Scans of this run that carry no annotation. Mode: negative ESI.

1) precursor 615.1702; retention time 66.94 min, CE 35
307.027 20
349.120 10
425.177 6
427.330 33
451.085 24
469.285 100
471.165 82
473.326 13
495.285 6
509.231 13
513.323 18
543.273 8
553.151 13
563.508 5
569.172 10
571.400 7
585.344 6
597.279 34

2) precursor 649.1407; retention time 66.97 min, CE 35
196.127 3
394.780 2
397.415 5
398.459 3
399.225 2
441.399 4
452.098 2
493.370 3
517.786 2
574.261 2
588.063 5
589.451 4
591.146 6
603.742 3
604.442 3
606.088 100
606.723 6
627.785 4

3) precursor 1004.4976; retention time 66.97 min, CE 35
288.232 7
306.062 100
307.231 15
399.450 6
679.560 12
701.162 7
780.824 7
820.974 8
869.489 6
870.954 9
876.871 9
959.092 5
965.053 7
966.321 7
977.411 12
985.879 30
987.032 15
990.384 5

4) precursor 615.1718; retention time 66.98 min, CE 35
253.057 12
325.268 10
349.148 21
367.155 14
427.175 71
451.288 29
469.280 83
471.213 100
478.280 9
509.268 12
513.269 38
553.281 21
568.951 18
569.620 16
571.383 25
585.209 12
597.499 30
606.056 11

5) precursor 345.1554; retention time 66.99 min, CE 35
100.930 8
142.974 5
147.102 4
159.009 4
161.074 44
183.162 100
225.165 5
241.108 4
255.251 3
259.192 3
279.045 5
281.061 17
285.070 5
301.097 40
302.062 3
309.320 6
313.049 4
327.356 50

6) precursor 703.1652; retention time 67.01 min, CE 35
546.382 1
617.866 3
659.228 16
660.198 100
663.190 1
685.717 2

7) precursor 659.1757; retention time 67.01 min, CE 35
349.201 2
391.281 6
451.281 100
469.387 3
495.291 11
513.167 77
565.778 3
571.367 2
583.204 34
587.016 2
595.068 4
596.367 2
599.164 3
612.711 4
614.692 11
615.401 25
627.153 19
641.264 7

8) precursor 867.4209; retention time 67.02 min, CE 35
428.996 29
526.177 13
536.452 50
587.259 14
605.193 32
678.921 12
762.981 39
765.819 17
778.746 58
779.610 44
780.919 58
782.340 49
786.622 54
805.243 50
807.486 39
823.417 100
836.241 25
849.041 52

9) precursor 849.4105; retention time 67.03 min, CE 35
379.223 57
396.170 28
419.034 67
438.423 72
666.296 69
700.258 72
718.642 100
742.711 64
762.109 52
776.011 31
786.095 75
787.434 46
792.338 39
803.834 44
806.149 70
808.174 77
827.659 49
831.350 77

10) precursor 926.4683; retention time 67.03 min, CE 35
291.280 7
308.013 20
325.191 36
543.268 16
561.400 19
568.956 5
587.167 9
605.233 4
674.318 8
764.308 7
778.437 7
795.633 6
821.349 71
839.312 100
847.857 5
865.453 10
882.436 31
908.390 73

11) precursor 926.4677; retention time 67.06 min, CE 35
307.319 4
308.241 8
325.241 50
543.360 15
544.241 4
561.305 16
569.229 5
587.433 5
648.469 4
692.393 6
712.441 4
778.322 4
795.441 11
821.456 67
839.494 100
865.485 14
882.292 32
908.376 75

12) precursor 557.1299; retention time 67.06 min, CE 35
349.244 1
469.242 1
470.957 3
497.325 2
513.092 100
538.471 2
539.364 4

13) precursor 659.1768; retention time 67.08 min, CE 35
391.193 4
404.162 4
451.120 100
469.241 6
479.754 3
495.167 16
513.186 78
575.082 11
583.422 12
587.304 4
605.117 3
614.081 4
615.236 38
618.911 5
623.188 10
627.279 26
640.206 6
641.195 7

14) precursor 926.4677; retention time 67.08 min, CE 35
307.063 5
308.196 11
325.253 29
326.275 14
543.172 9
544.394 14
562.300 4
570.306 5
588.461 5
795.999 9
821.952 24
822.609 62
839.831 21
840.576 73
866.418 10
883.395 39
909.362 100
910.310 5

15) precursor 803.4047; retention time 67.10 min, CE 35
379.070 2
397.184 2
415.141 1
533.370 1
591.178 8
608.982 4
609.592 1
623.587 1
697.279 6
743.199 1
757.586 2
759.318 2
767.279 2
785.404 100

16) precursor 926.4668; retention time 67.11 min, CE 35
307.382 4
308.250 6
325.196 29
326.251 19
543.309 10
544.259 10
561.329 7
587.347 4
674.235 4
796.475 8
821.349 5
822.426 71
839.424 9
840.511 100
866.392 8
883.465 28
909.302 86
910.264 4

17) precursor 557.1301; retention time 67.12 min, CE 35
349.133 1
351.362 1
469.405 1
471.187 3
497.318 1
511.123 1
513.052 100
535.104 1
536.910 2
537.993 1
539.335 2

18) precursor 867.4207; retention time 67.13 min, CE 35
394.330 64
465.393 67
563.186 66
587.128 69
653.562 57
700.442 80
727.494 74
739.495 39
763.356 49
783.006 67
786.784 67
798.446 100
804.169 73
807.547 43
821.157 49
823.597 100
831.683 67
844.722 45

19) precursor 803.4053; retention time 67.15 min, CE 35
415.371 2
591.133 8
609.195 4
785.448 100

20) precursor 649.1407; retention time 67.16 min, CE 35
336.078 1
389.298 2
397.123 1
398.437 2
432.678 1
487.366 3
502.790 1
529.400 2
564.161 2
565.122 1
588.409 2
591.314 1
603.044 3
605.267 100
609.988 1
616.817 2
630.750 2
631.542 1

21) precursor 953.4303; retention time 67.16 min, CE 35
704.533 2
774.428 10
806.430 27
815.521 2
832.454 7
834.326 38
848.563 1
864.421 6
866.338 100
866.975 1
875.487 3
892.418 17
893.325 40
894.002 1
909.425 2
935.386 3

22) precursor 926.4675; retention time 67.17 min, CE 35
308.205 8
310.053 10
325.088 15
326.224 21
327.258 21
352.383 6
544.470 5
545.217 11
562.707 6
563.513 10
797.411 9
807.661 5
823.359 66
840.393 12
841.436 98
867.552 8
884.384 37
910.310 100

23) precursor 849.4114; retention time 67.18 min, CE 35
311.008 10
447.816 63
519.236 27
563.233 42
591.537 20
598.530 24
599.992 39
613.595 37
722.154 23
732.623 59
736.658 24
763.810 66
786.201 34
804.453 26
806.271 100
818.432 16
831.041 19
832.443 56

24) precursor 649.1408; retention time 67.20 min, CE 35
313.247 1
384.966 1
487.355 1
587.271 2
589.274 3
605.184 100
630.128 2
631.249 3

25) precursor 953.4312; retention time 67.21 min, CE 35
774.530 11
791.399 1
806.366 22
815.506 1
832.392 7
834.486 40
848.454 1
864.401 6
866.371 100
867.297 1
875.499 6
892.462 18
893.420 43
935.512 3

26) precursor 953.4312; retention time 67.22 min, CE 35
704.416 1
775.552 11
806.481 4
807.382 18
816.333 1
833.366 3
835.329 40
849.333 2
864.323 1
865.472 9
867.274 100
867.948 2
875.363 1
876.405 4
892.838 5
893.878 42
894.553 20
936.379 5

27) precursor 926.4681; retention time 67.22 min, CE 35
308.174 9
325.351 17
326.365 13
327.169 20
561.302 7
563.297 9
570.256 7
571.260 6
766.266 6
797.442 12
822.857 20
823.521 53
839.428 7
841.366 100
867.621 8
883.501 9
884.496 40
910.439 100

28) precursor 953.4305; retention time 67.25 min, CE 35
704.494 2
774.489 2
775.498 9
806.639 5
807.395 22
832.712 2
833.550 5
834.771 9
835.545 39
865.411 4
866.289 15
867.339 100
875.655 2
876.564 4
892.660 3
893.423 20
894.347 42
936.320 6

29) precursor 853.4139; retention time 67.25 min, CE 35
249.293 3
254.087 9
279.188 2
337.245 1
472.243 8
490.250 11
516.335 1
577.298 1
603.196 3
621.326 7
691.513 3
722.352 10
748.305 4
766.351 100
767.377 1
792.416 4
809.354 24
835.341 9

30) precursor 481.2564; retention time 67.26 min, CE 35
153.001 13
170.924 2
219.027 1
227.106 4
245.115 100
253.148 15
281.008 4
331.050 3
349.156 1
397.079 1
445.438 2
463.295 2

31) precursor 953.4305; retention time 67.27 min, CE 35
705.389 3
775.291 3
776.541 6
807.305 8
808.477 23
834.507 20
835.400 6
836.425 32
850.283 4
866.171 10
867.518 27
868.411 100
877.507 5
893.802 8
894.450 12
895.445 53
937.477 7
938.602 4

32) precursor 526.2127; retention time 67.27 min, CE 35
196.008 100
214.022 18
269.070 5
381.131 5
422.074 3
445.166 6
464.301 9
465.253 7
467.841 3
479.771 3
480.556 8
482.313 4
483.510 3
484.119 2
493.295 4
494.110 4
508.137 90
511.362 4

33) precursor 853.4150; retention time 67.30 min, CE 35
249.104 3
254.215 14
323.049 2
472.293 8
490.342 18
516.283 3
534.278 2
577.247 2
603.201 3
621.288 6
691.503 3
705.227 2
722.426 8
748.428 4
766.383 100
792.277 12
809.299 35
835.452 13

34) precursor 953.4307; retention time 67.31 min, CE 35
774.398 2
775.887 3
776.650 5
806.643 4
807.405 5
808.491 28
834.466 27
835.875 8
836.491 24
850.567 3
865.563 3
866.475 8
867.542 24
868.411 100
877.359 3
894.407 23
895.358 52
937.268 7

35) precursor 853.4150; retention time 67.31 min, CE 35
254.133 15
473.435 2
490.183 12
491.285 19
516.247 4
606.352 3
622.328 3
723.495 8
735.455 5
749.223 8
762.787 3
766.487 14
767.374 100
767.997 2
793.394 4
810.373 23
835.564 5
836.220 14

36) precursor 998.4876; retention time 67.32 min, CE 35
306.021 100
326.199 12
674.892 4
718.453 5
936.467 7
954.411 9
979.982 12

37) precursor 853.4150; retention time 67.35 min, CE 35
254.119 11
255.067 3
472.453 4
491.115 18
517.335 3
564.200 6
621.418 8
622.234 10
692.474 3
722.337 3
723.405 15
766.633 19
767.348 100
768.485 3
792.520 4
793.294 12
810.298 29
836.412 7

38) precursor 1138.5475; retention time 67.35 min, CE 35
325.226 2
495.172 3
544.148 1
605.410 3
738.334 2
847.213 6
847.865 7
865.403 100
876.536 1
952.508 4
976.146 2
1009.510 46
1027.086 2
1076.624 3
1094.323 3
1102.469 5
1120.394 98
1121.317 4

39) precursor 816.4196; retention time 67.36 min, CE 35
249.221 100
445.201 97
471.990 14
516.054 28
587.258 36
615.261 21
638.449 14
642.267 15
676.924 89
677.668 15
692.074 18
694.741 22
712.287 18
772.293 69
780.593 35
788.013 18
796.099 21
796.713 35

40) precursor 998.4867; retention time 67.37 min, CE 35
288.207 10
306.115 100
315.239 11
480.380 9
691.478 7
848.403 7
866.239 8
910.874 8
912.817 6
920.334 9
939.499 4
955.216 5
965.327 8
980.279 46
991.893 4

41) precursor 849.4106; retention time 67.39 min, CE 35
243.138 12
415.008 14
473.102 14
507.314 39
539.171 20
540.392 21
590.717 39
681.183 27
706.827 14
745.026 20
760.524 19
762.673 72
789.658 21
790.731 21
803.500 13
805.538 100
806.437 14
831.449 41

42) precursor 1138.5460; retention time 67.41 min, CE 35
443.192 1
703.546 1
847.457 5
865.438 100
952.656 2
965.651 3
976.394 1
991.490 5
1009.406 34
1045.277 7
1058.721 1
1076.329 2
1076.952 2
1094.282 2
1102.407 3
1103.417 2
1120.474 59
1121.311 2

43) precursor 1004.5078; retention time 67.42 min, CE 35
306.274 100
431.282 27
623.905 10
634.069 11
666.334 24
944.429 45
957.664 17
960.245 19
962.677 19
965.455 18
981.200 20

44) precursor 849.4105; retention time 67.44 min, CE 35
283.039 13
315.379 15
518.453 14
563.088 67
715.284 16
716.539 19
724.697 13
746.758 20
761.139 13
762.814 14
765.339 12
787.413 33
789.889 24
802.916 15
805.338 100
817.339 34
821.787 22
831.561 78

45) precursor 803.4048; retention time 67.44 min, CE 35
397.146 4
398.236 4
435.282 2
511.664 3
591.297 3
592.029 2
609.580 4
610.381 3
625.606 2
657.257 2
711.056 2
745.266 2
757.912 7
758.807 4
768.315 3
776.509 3
785.899 28
786.520 100

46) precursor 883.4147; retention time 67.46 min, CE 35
313.266 19
564.236 13
681.652 15
689.454 78
696.911 22
734.900 15
773.935 38
785.184 18
796.661 62
797.847 15
816.884 33
822.978 13
837.510 18
838.846 36
839.742 23
853.532 16
864.986 100
867.816 25

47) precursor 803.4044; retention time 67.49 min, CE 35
397.180 1
398.326 2
461.054 1
506.215 1
574.115 1
591.952 7
609.042 2
610.338 4
619.157 1
680.977 3
757.607 3
758.554 2
760.489 3
762.105 2
786.432 100

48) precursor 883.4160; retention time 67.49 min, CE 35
324.889 20
343.383 13
499.237 12
507.281 15
569.030 18
587.372 14
605.384 9
647.186 15
733.151 13
736.728 46
737.630 18
796.198 19
807.606 22
815.291 13
836.829 34
839.568 100
863.055 16
865.357 62

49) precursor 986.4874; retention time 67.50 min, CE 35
288.137 8
306.173 100
387.392 2
573.279 3
612.004 2
626.192 5
737.693 4
749.330 3
812.649 2
839.471 3
881.389 3
898.041 3
899.448 62
908.209 5
924.464 17
942.409 4
954.957 2
968.157 24

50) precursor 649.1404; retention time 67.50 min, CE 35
253.993 3
269.995 3
416.368 4
419.798 4
450.292 2
457.246 4
476.399 4
488.458 3
511.786 2
603.294 2
604.354 13
605.697 22
606.301 100
607.236 2
610.263 3
614.526 3
627.612 8
630.780 3

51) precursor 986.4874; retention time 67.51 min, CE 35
306.134 74
307.236 64
703.750 9
729.184 5
731.116 5
779.373 4
810.709 9
835.947 7
837.119 4
852.581 12
899.760 23
900.510 14
925.340 62
927.485 17
947.062 9
965.924 6
969.223 100
972.858 12

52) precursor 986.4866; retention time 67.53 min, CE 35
288.114 2
306.162 100
351.224 3
726.338 3
865.579 2
897.624 2
898.457 2
899.436 29
924.480 18
926.299 1
942.516 2
968.315 25

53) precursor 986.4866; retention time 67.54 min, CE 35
288.334 2
306.075 100
307.201 26
469.069 2
583.562 5
686.799 1
729.084 2
731.287 2
767.193 2
841.352 1
900.200 9
925.413 10
926.777 14
943.034 7
943.907 6
948.728 2
951.012 1
969.287 9

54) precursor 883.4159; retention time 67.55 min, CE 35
563.674 59
579.088 44
588.315 28
692.667 58
782.763 61
790.323 26
796.055 99
800.659 35
820.450 28
840.077 100
841.267 61
844.305 57
848.870 43
852.270 37
866.171 98

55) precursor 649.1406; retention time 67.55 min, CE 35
309.142 2
331.402 3
354.852 6
397.063 3
399.333 2
519.208 4
531.533 2
548.246 3
553.994 4
585.613 4
587.494 2
588.422 7
590.324 3
604.584 10
606.132 100
631.465 7
632.609 6
640.704 3

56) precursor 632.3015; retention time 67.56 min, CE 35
192.049 1
210.185 1
228.011 1
254.057 21
272.170 100
280.079 1
305.993 2
329.018 1
348.128 1
359.199 27
503.291 1
527.921 1
559.986 3
572.290 2
588.472 4
612.168 1
614.912 2
623.311 3

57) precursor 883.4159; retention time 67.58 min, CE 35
283.837 19
462.500 17
472.235 22
563.359 36
580.575 16
598.714 57
634.705 36
731.475 42
738.673 16
752.364 38
797.677 51
799.019 23
804.581 20
816.781 28
822.611 48
842.894 37
861.780 17
866.310 100

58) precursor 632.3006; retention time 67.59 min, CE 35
179.052 5
210.100 5
254.035 19
272.152 100
280.043 1
306.135 2
359.244 19
557.605 1
558.524 1
586.191 1
587.926 1
614.300 4

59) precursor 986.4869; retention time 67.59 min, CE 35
288.001 7
306.089 100
308.176 83
545.082 8
656.367 9
819.993 14
826.250 10
852.505 7
864.583 18
870.583 10
872.382 15
880.902 42
900.355 7
901.472 12
912.133 13
926.365 11
944.470 13
970.324 85

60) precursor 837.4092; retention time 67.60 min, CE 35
253.099 1
323.246 2
397.251 14
415.248 15
456.674 1
505.596 1
559.231 100
577.338 60
675.155 2
770.750 1
774.964 2
792.877 5
815.026 3
819.391 1

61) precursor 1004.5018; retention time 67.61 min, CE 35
286.148 10
306.137 23
587.306 30
782.482 12
871.233 12
883.094 12
903.464 13
938.073 10
940.207 22
960.645 25
969.386 15
986.450 100
995.467 56

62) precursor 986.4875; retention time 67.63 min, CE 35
290.281 4
305.990 100
307.059 33
308.113 53
587.193 3
610.468 2
657.644 3
708.165 5
802.240 4
858.296 4
864.139 4
901.471 3
904.080 4
910.052 2
926.381 36
942.290 4
944.404 18
970.347 15

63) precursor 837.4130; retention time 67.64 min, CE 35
253.199 3
295.319 1
305.112 1
323.155 2
378.953 1
397.213 18
415.239 18
467.096 1
485.287 3
526.909 1
559.186 100
577.250 63
675.334 3
691.213 1
793.020 4
815.574 3
819.764 1

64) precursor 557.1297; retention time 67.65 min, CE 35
241.269 1
349.239 2
445.222 1
469.443 1
471.024 2
474.279 1
511.528 1
513.159 100
513.775 1
523.273 1
539.430 3

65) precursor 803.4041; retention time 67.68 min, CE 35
397.001 4
415.328 4
443.123 1
545.037 3
591.224 12
609.419 4
629.602 2
657.866 1
670.878 3
674.978 1
717.193 1
757.508 2
769.428 2
771.432 5
785.435 100

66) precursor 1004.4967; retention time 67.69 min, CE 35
527.163 28
545.145 73
562.978 50
573.528 32
635.268 52
711.007 68
837.212 28
859.520 54
876.259 64
924.893 38
959.346 47
965.899 74
985.921 54
987.365 76
995.722 100

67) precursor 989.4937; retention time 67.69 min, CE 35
305.839 36
308.220 59
342.157 9
377.154 4
443.226 22
471.114 28
473.174 11
503.060 13
563.369 9
586.136 8
655.200 4
880.999 100
881.995 10
924.964 13
927.532 16
945.427 4
970.647 10
971.578 11

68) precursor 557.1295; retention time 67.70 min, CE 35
349.018 3
439.339 1
471.047 3
481.296 1
485.486 1
496.317 2
513.067 100
535.104 1
539.138 4
547.599 1

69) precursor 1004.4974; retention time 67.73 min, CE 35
354.956 10
594.844 17
627.429 27
726.247 13
774.313 16
789.423 11
793.874 12
855.487 36
875.722 26
880.974 28
883.247 26
885.097 26
893.471 16
940.978 20
961.341 12
985.957 100
987.409 8

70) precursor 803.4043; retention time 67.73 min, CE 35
397.290 4
415.285 1
470.445 1
499.045 1
545.207 5
557.446 2
590.985 3
609.203 9
635.162 1
655.159 3
675.774 4
681.161 2
711.463 1
743.004 2
758.691 1
771.391 2
783.024 2
785.442 100

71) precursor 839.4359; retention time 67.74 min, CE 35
249.186 16
253.073 15
266.204 22
284.216 85
309.198 4
410.133 9
484.462 4
502.272 100
520.266 45
559.340 5
560.156 5
561.332 5
578.146 7
607.407 24
730.858 12
752.330 30
785.115 4
785.730 4

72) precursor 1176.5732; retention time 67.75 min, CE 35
662.552 3
786.094 9
957.268 3
980.368 9
1047.857 3
1060.702 3
1089.496 43
1107.735 3
1114.332 49
1116.205 14
1132.086 10
1140.338 3
1146.409 3
1158.515 100
1159.376 6

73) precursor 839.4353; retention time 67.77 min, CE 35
249.227 13
253.015 15
266.188 10
284.234 96
352.912 3
371.137 3
410.315 4
485.067 4
502.291 100
516.264 4
520.181 45
561.203 2
589.143 3
607.329 18
677.259 4
731.084 8
752.335 36
803.049 4

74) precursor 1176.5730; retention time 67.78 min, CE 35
813.433 4
927.273 7
947.296 5
998.266 8
1041.573 4
1042.370 6
1060.100 11
1088.707 10
1089.411 7
1090.997 4
1111.035 3
1114.667 44
1140.655 4
1149.601 4
1158.313 100

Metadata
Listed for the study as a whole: Petroselinum crispum, blank sample
Acquired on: LTQ-FT (Thermo Fisher Scientific)
This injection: tissue: shoot; organism: Petroselinum crispum; treatment: greenhouse grown; cultivar: Paramount
Dataset: LC-MS analysis of parsley
Repository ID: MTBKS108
